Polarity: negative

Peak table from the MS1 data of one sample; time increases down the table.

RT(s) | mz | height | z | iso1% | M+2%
538 | 676.012 | 2.1e1 | - | - | -
538 | 520.059 | 7.7e1 | - | - | -
538 | 678.008 | 2.2e1 | - | - | -
539 | 473.122 | 1.1e1 | - | - | -
540 | 657.002 | 1.1e1 | - | - | -
540 | 580.070 | 1.2e1 | - | - | -
540 | 145.932 | 1.2e1 | - | - | -
541 | 556.022 | 2.3e1 | - | - | -
541 | 117.927 | 1.9e1 | - | - | -
541 | 136.877 | 1.8e1 | - | - | -
543 | 532.097 | 2.5e1 | - | - | -
543 | 173.873 | 1.8e1 | - | - | -
543 | 174.827 | 2.5e1 | - | - | -
543 | 521.068 | 2.1e1 | - | - | -
544 | 824.259 | 2.6e1 | 1 | 54 | -
544 | 102.948 | 2.4e1 | - | - | -
544 | 127.870 | 1.7e1 | - | - | -
544 | 172.833 | 4.6e1 | - | - | -
545 | 170.834 | 5.8e1 | - | - | -
545 | 221.152 | 4.4e1 | - | - | -
545 | 159.869 | 1.1e1 | - | - | -
545 | 236.103 | 6.5e1 | - | - | -
545 | 293.175 | 3.9e1 | - | - | -
545 | 514.014 | 1.7e1 | - | - | -
545 | 161.869 | 1.4e1 | - | - | -
546 | 236.107 | 6.2e1 | - | - | -
546 | 115.920 | 3.0e1 | - | - | -
546 | 528.083 | 2.5e1 | - | - | -
546 | 513.034 | 2.0e1 | - | - | -
546 | 197.813 | 1.7e1 | - | - | -
546 | 870.237 | 1.5e1 | - | - | -
546 | 531.082 | 9.2e1 | - | - | -
546 | 172.831 | 5.5e1 | - | - | -
546 | 162.838 | 1.9e1 | - | - | -
546 | 636.986 | 1.1e1 | - | - | -
549 | 138.871 | 1.4e1 | - | - | -
549 | 117.923 | 1.4e1 | - | - | -
549 | 136.872 | 1.8e1 | - | - | -
549 | 501.137 | 1.5e1 | - | - | -
550 | 532.088 | 1.9e1 | - | - | -
